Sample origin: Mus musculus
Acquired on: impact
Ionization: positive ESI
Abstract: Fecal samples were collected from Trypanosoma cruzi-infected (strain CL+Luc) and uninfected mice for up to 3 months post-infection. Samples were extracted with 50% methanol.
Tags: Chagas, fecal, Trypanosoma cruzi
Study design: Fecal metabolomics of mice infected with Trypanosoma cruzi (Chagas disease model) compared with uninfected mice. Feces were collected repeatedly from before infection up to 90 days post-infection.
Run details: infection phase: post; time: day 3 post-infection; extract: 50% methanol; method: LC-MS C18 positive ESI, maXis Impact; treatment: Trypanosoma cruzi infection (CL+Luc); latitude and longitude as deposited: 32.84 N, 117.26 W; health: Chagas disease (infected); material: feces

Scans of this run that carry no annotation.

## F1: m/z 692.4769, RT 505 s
strong (>30%): 108.0895 117.0950 175.1363 689.4416 433.2375 103.0423 115.0788 447.2977 663.4708 389.2531

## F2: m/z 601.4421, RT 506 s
strong (>30%): 117.0953 389.2522 447.2937 505.3380 563.3782 175.1357 331.2092 157.1249
medium (5-30%): 371.2366 233.1745

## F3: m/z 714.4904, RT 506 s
strong (>30%): 117.0939 175.1370 103.0448 157.1261 233.1819 115.0794
medium (5-30%): 545.3773

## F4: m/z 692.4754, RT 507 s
strong (>30%): 117.0953 175.1359 108.0902 233.1762 375.2105 99.0838 186.1270 115.0803
medium (5-30%): 505.3282 485.3596

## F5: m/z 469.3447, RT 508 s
strong (>30%): 187.0400
medium (5-30%): 188.0431
weak (<5%): 467.3454 205.0482 319.2633

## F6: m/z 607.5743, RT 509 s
strong (>30%): 369.3531
medium (5-30%): 370.3571 149.1364 257.2282 217.1983 203.1816 179.1833 135.1197 243.2128 137.1356

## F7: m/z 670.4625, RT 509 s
strong (>30%): 117.0954 641.4379 447.2971 331.2106 505.3378 87.0483 593.3917 108.0908 132.1039 262.8372

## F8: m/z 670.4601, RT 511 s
strong (>30%): 117.0948 641.9326 117.0585 447.2926 535.3549 175.1321 505.3007 641.4401 186.1259 89.0653

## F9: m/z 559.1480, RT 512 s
strong (>30%): 557.3668 357.0699
medium (5-30%): 223.0677 299.0651 301.0666 225.0600 224.0644 287.0087 356.0714 355.0768

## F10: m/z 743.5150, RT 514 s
strong (>30%): 117.0946 175.1362 87.0487 108.0894 233.1792 157.1254 505.3268 115.0806
medium (5-30%): 447.2848 438.2923

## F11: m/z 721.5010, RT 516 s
strong (>30%): 117.0954 175.1369 115.0804 233.1765 718.4650 157.1258 87.0490 108.0895
medium (5-30%): 166.1321 718.7916

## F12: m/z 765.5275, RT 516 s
strong (>30%): 175.1378 117.0933 103.0425 157.1081 435.2563 87.0483 157.1246
medium (5-30%): 725.4642 233.1756 763.5095

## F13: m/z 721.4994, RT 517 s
strong (>30%): 175.1346 117.0944 108.0920 692.4674 233.1788 87.0493 115.0777
medium (5-30%): 157.1279 719.5143 137.1092

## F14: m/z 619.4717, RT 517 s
strong (>30%): 540.0062 477.9919 117.0947 558.0132 87.0483 175.1369 455.9920
medium (5-30%): 617.4281 393.9695 233.1741

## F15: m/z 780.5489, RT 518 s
strong (>30%): 117.0951 175.1373 186.1268 233.1765
medium (5-30%): 133.0891 777.4885 87.0494 132.1051 115.0791 389.2616

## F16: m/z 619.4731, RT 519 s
strong (>30%): 540.0090 117.0957 175.1355 477.9899
medium (5-30%): 558.0124 393.9723 99.0851 87.0486 157.1266 233.1771

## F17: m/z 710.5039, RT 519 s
strong (>30%): 117.0955 707.4821 99.0840 707.9693 115.0802 665.4102 133.0882 607.3596 706.9753 549.3228

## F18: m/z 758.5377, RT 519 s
strong (>30%): 117.0947 175.1359 99.0838 389.2518 756.8220 233.1718 186.1263 623.3909 184.0748 87.0471

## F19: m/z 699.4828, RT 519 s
strong (>30%): 117.0955 175.1374 306.2834 115.0789 108.0904 99.0846 87.0475 157.1263 389.2479 697.0942

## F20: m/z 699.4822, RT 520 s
strong (>30%): 175.1354 157.1257 447.2962 117.0945 670.4657 115.0796 87.0474 697.0745 670.9536 177.1191

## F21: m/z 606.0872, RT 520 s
strong (>30%): 117.0945 367.3207 175.1402 133.0903 447.2936 604.3528 604.4079 145.0904 539.3134 481.2638

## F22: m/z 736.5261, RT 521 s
strong (>30%): 467.3124 389.2564 447.2897 409.2706 175.1358 117.0945 157.1265 438.2913 525.3524 157.1074

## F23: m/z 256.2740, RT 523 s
strong (>30%): 84.0850 70.0709 238.2575 98.1009
medium (5-30%): 83.0881 97.1060 81.0743 69.0769 140.1475

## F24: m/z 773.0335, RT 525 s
strong (>30%): 117.0949 175.1360 115.0789 108.0905 157.1255 233.1775 87.0482 99.0842 103.0419
medium (5-30%): 137.1111

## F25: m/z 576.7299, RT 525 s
strong (>30%): 447.2966 117.0962 505.3363 390.2625 313.2047 115.0796 87.0472 573.3984 89.0642 573.3522

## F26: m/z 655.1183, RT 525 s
strong (>30%): 117.0955 175.1326 447.2956 133.0919 115.0802 595.7359 505.3322 157.1222 653.3990 389.2524

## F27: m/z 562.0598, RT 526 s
strong (>30%): 389.2456 560.1342 559.3799 559.1371 117.0961 559.5153 99.0846 447.2926 407.2271 560.3580

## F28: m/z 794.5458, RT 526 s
strong (>30%): 117.0946 175.1358 791.5092 447.2919 157.1262 791.8488 792.5231 108.0907 115.0776
medium (5-30%): 133.0897

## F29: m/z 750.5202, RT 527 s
strong (>30%): 747.4832 747.8210 748.1578 748.4888
medium (5-30%): 175.1374 117.0941 115.0798 108.0907 87.0494 99.0860

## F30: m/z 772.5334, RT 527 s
strong (>30%): 117.0951 175.1365 115.0780 233.1795 186.1281 157.1268 99.0842
medium (5-30%): 361.1872 447.2922 389.2512

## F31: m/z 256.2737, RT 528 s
strong (>30%): 238.2564 84.0856 83.0907 70.0699 69.0761
medium (5-30%): 98.1016 97.1042 81.0764 67.0603 239.2627

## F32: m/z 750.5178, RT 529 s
strong (>30%): 747.8187 747.4890 748.1550
medium (5-30%): 117.0950 748.4815 748.8331 447.2957 175.1379 87.0493 186.1287

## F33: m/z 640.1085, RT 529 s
strong (>30%): 117.0954 175.1363 133.0900 233.1806 525.2936 563.3751 87.0485 389.2539 99.0833 447.2954

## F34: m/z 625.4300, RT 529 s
strong (>30%): 622.0292
medium (5-30%): 623.0336 540.0045
weak (<5%): 558.0132 477.9897 117.0944 447.2885 475.9994 455.9899 157.1254

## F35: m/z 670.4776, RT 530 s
strong (>30%): 117.0952 389.2530 447.2907 175.1366 505.3334 621.4210 563.3745 115.0797 313.2010 233.1788

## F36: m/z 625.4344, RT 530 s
strong (>30%): 622.0283
medium (5-30%): 623.0328 540.0059
weak (<5%): 477.9909 117.0937 175.1361 558.0170 475.9930 505.3304 455.9872

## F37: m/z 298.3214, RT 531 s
strong (>30%): 256.2668 102.0964
medium (5-30%): 116.1099

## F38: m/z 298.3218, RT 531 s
strong (>30%): 256.2647 257.2730
medium (5-30%): 102.0939

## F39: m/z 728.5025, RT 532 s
strong (>30%): 117.0956 108.0899 175.1354 233.1783 447.2918 389.2509 115.0787 157.1260 505.3314 99.0838

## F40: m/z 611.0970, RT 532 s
strong (>30%): 117.0948 609.3408 447.2961 157.1259 553.3217 89.0634 133.0892 331.2138 495.2787 389.2541

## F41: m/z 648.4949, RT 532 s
strong (>30%): 175.1342 117.0945 87.0487 108.0891 99.0858 645.4073 157.1251 176.1399 133.0908 233.1773

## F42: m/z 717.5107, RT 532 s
strong (>30%): 117.0938 447.2565 621.3857 505.3007 389.2163 175.1388 563.3441 157.1276 115.0789 714.4730

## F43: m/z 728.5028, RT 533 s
strong (>30%): 117.0942 175.1380 115.0800 447.2960 99.0857 563.3755 389.2494 137.1111 87.0475 108.0905

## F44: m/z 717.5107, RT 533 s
strong (>30%): 117.0945 505.2960 175.1363 447.2584 563.3441 679.4220 99.0845 115.0801 157.1232 108.0900

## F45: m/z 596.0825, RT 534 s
strong (>30%): 117.0950 389.2516 505.3353 175.1344 509.2927 89.0633 331.2107 447.2908 115.0788 567.3298

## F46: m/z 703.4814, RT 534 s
strong (>30%): 700.4806 699.9736 117.0945 175.1375 115.0788 133.0899 144.0799 157.1269 108.0908 99.0845

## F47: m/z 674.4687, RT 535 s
strong (>30%): 670.9573 671.4599
medium (5-30%): 671.9620 89.0648 117.0949 672.7479 177.1155 115.0795 672.4039 671.7518

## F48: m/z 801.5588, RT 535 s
strong (>30%): 117.0940 175.1360 108.0900 157.1263 157.1088 99.0831 233.1752 115.0797 745.1859 87.0479

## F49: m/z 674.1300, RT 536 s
strong (>30%): 670.9608 670.4586 671.4612
medium (5-30%): 671.9575 133.0907 672.4190 117.0951 175.1364 671.1994 670.7009

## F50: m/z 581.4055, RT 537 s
strong (>30%): 299.1424 389.2557 447.3003 175.1366 117.0960 563.3806
medium (5-30%): 349.1833 407.2227 99.0826 255.1632

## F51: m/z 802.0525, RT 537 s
strong (>30%): 117.0953 99.0856 115.0809 175.1358
medium (5-30%): 744.8459 108.0897 233.1790 417.2668 447.2987 505.3350

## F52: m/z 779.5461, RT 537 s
strong (>30%): 117.0946 175.1367 108.0894 233.1777 115.0784 157.1260 137.1114 99.0848
medium (5-30%): 87.0493 186.1266

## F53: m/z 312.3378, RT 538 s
strong (>30%): 88.0805
medium (5-30%): 121.0327 150.0573 242.2835 130.1272 310.3151

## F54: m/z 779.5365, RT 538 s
strong (>30%): 117.0945 175.1359 108.0896 233.1789 186.1298 115.0805 389.2516 157.1260 447.2956 87.0477

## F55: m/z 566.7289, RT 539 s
strong (>30%): 117.0962 447.2944 563.3782 175.1382 115.0805 389.2610 310.3132 313.1985 461.2901

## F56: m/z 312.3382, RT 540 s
strong (>30%): 88.0808 310.3151 270.2835 121.0330

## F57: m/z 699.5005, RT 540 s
strong (>30%): 117.0940 175.1381 447.2938 389.2548 505.3373 233.1783 679.4605 157.1065 186.1273 621.4196

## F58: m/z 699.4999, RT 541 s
strong (>30%): 117.0953 389.2525 563.3793 447.2969 175.1362 505.3337 157.1251 621.4242 679.4645 313.1993

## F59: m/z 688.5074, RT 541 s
strong (>30%): 447.2937 505.3337 117.0948 563.3768 389.2520 621.4209 175.1363 679.4597 313.2000 331.2096

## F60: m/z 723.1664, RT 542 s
strong (>30%): 721.4912
medium (5-30%): 117.0942 175.1367 99.0854 157.1263 115.0794 87.0483 133.0887 720.9843 233.1756

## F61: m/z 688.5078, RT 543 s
strong (>30%): 117.0947 389.2529 447.2935 175.1358 505.3332 563.3792 233.1773 621.4191 679.4645 331.2133

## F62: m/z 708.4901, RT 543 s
strong (>30%): 706.9699 706.4700
medium (5-30%): 670.4599 133.0901 89.0637 117.0945 175.1361 705.4740 99.0857 565.3524

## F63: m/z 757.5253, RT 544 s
strong (>30%): 117.0953 115.0797 175.1336 233.1783 389.2522 447.2966 99.0841 709.4694 728.4984 593.3871

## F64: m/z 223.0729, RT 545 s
strong (>30%): 209.0142 191.0042 207.0359
medium (5-30%): 132.9613 210.0164 169.0402 196.9755 155.9777 114.9542 177.9565

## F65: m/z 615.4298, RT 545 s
strong (>30%): 357.0707 356.0725 355.0739 285.0118 286.0123 223.0679 117.0950 224.0665
medium (5-30%): 299.0645 175.1355

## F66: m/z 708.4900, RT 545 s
strong (>30%): 706.4673 706.9708 117.0953
medium (5-30%): 175.1376 648.7706 99.0844 706.7305 115.0780 649.4379 654.0950

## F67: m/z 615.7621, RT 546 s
strong (>30%): 357.0685 175.1358 389.2537 117.0931 223.0674 447.2892 356.0753 505.3246 285.0136 133.0902

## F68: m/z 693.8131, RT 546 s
strong (>30%): 117.0953 175.1366 177.1170 133.0904 115.0787 640.0847 447.2874 157.1277 691.4501 692.0892

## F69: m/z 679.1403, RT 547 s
strong (>30%): 117.0949 99.0852 133.0893 175.1359 676.7653 89.0637 115.0803 157.1266 677.4455 108.0897

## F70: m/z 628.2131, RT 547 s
strong (>30%): 355.0722 625.0722 624.7371 299.0636 223.0675 625.4061 356.0734 285.0115
medium (5-30%): 225.0452 359.0312

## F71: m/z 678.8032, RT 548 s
strong (>30%): 133.0893 175.1360 87.0497 117.0926 389.2497 676.0938 115.0787 675.9382 539.2957 89.0644

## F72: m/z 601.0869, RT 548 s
strong (>30%): 175.1370 447.2950 117.0942 389.2521 581.3529 99.0857 133.0902 599.3817 115.0781 313.1995

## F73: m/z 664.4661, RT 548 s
strong (>30%): 661.4131 133.0911 117.0947 87.0486 115.0808 233.1810 662.0867 447.2797 477.2923 507.3158

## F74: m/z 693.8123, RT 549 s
strong (>30%): 117.0954 175.1372 87.0488 133.0880 389.2503 99.0858 447.2960 692.0758 505.3324 177.1167

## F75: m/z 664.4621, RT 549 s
strong (>30%): 175.1353 117.0944 661.7556 99.0844 115.0801 661.4268 133.0910 662.0864 662.4035 505.3372

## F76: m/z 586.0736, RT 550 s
strong (>30%): 301.1580
medium (5-30%): 299.1413 584.3702 117.0941 447.2985 175.1391 389.2558 479.2824 99.0856 305.1550

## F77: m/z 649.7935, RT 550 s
strong (>30%): 117.0950 647.0748 175.1371 133.0894 157.1268 647.4074 89.0642 389.2523 505.3360 391.2325

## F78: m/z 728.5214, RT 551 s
strong (>30%): 117.0957 175.1362 157.1262 389.2550 563.3796 505.3344 115.0792 99.0856 679.4610 447.2928

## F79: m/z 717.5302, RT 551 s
strong (>30%): 389.2524 117.0949 447.2941 505.3392 563.3789 175.1364 621.4225 679.4602 157.1072 331.2122

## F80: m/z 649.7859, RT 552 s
strong (>30%): 117.0960 175.1369 646.7464 89.0650 108.0906 87.0489 115.0790 437.2370 505.3411 647.4050

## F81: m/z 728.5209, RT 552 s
strong (>30%): 175.1362 117.0954 563.3761 108.0896 505.3337 389.2509 447.2914 115.0793 621.4176 157.1263

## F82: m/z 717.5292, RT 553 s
strong (>30%): 447.2909 389.2515 505.3356 117.0946 331.2110 563.3787 621.4186 175.1361 679.4583 157.1057

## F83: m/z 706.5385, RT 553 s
strong (>30%): 703.4594 703.1208 117.0947 175.1348 703.7894 702.7828 108.0906 87.0479 115.0796 649.4330

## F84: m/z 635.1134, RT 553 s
strong (>30%): 632.4019 117.0948 633.1486 175.1362 632.1576 631.9042 133.0894 99.0858 115.0793 87.0492

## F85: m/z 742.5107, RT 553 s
strong (>30%): 117.0953 175.1360 447.2900 505.3361 389.2508 740.7496 438.2907 233.1764 380.2491 186.1272

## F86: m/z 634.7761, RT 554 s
strong (>30%): 631.9078 117.0958 632.1562 633.1529 632.4081 175.1353 115.0792 389.2525 133.0900 632.6597

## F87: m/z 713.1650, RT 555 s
strong (>30%): 117.0944 447.2963 389.2495 175.1371 505.3328 99.0840 563.3733 133.0891 621.4194 115.0805

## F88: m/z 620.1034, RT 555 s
strong (>30%): 540.0060 117.0948 477.9870 175.1364
medium (5-30%): 233.1776 115.0797 349.1876 87.0480 393.9695 558.0200

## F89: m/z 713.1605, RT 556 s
strong (>30%): 117.0942 505.3320 389.2518 157.1263 175.1352 144.0805 115.0780 447.2936 563.3796 621.4210

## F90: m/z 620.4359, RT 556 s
strong (>30%): 540.0071 477.9907 117.0948 407.2297
medium (5-30%): 175.1371 233.1767 558.0162 455.9856 475.9929 115.0806

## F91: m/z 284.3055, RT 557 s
strong (>30%): 266.2875 84.0858 83.0899 97.1066 70.0714
medium (5-30%): 98.0992 267.2884 228.8977

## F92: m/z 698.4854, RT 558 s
strong (>30%): 696.2222 696.4744 695.9717 696.7193 133.0904
medium (5-30%): 695.7684 117.0947 157.1257 115.0785 696.9742

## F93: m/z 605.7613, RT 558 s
strong (>30%): 603.4044 99.0853 117.0944 505.3320 389.2531 447.2923 233.1750 157.1233 133.0917 108.0896

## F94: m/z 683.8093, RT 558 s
strong (>30%): 117.0955 175.1347 681.4431 115.0798 177.1150 89.0646 447.2899 681.0976 681.9562 681.7050

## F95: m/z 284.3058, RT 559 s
strong (>30%): 266.2896 84.0844 70.0695 83.0908

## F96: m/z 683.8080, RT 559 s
strong (>30%): 133.0895 117.0940 175.1368 681.4419 680.7618 115.0788 157.1257 621.4183 99.0839 389.2485

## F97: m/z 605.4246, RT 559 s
strong (>30%): 117.0944 447.2937 175.1371 603.4058 363.2027 389.2504 563.3760 421.2403 157.1260 595.3661

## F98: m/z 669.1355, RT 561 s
strong (>30%): 117.0959 87.0490 175.1371 666.4250 666.7606 115.0804 89.0642 133.0910 177.1164 108.0910

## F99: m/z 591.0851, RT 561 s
strong (>30%): 117.0945 588.1312 447.2921 505.3378 588.3839 175.1366 115.0788 99.0827 588.6263 493.3036

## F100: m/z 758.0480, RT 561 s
strong (>30%): 117.0950 175.1367 756.5000 157.1267 87.0489 389.2515 698.4634 447.2921 505.3304 621.4197
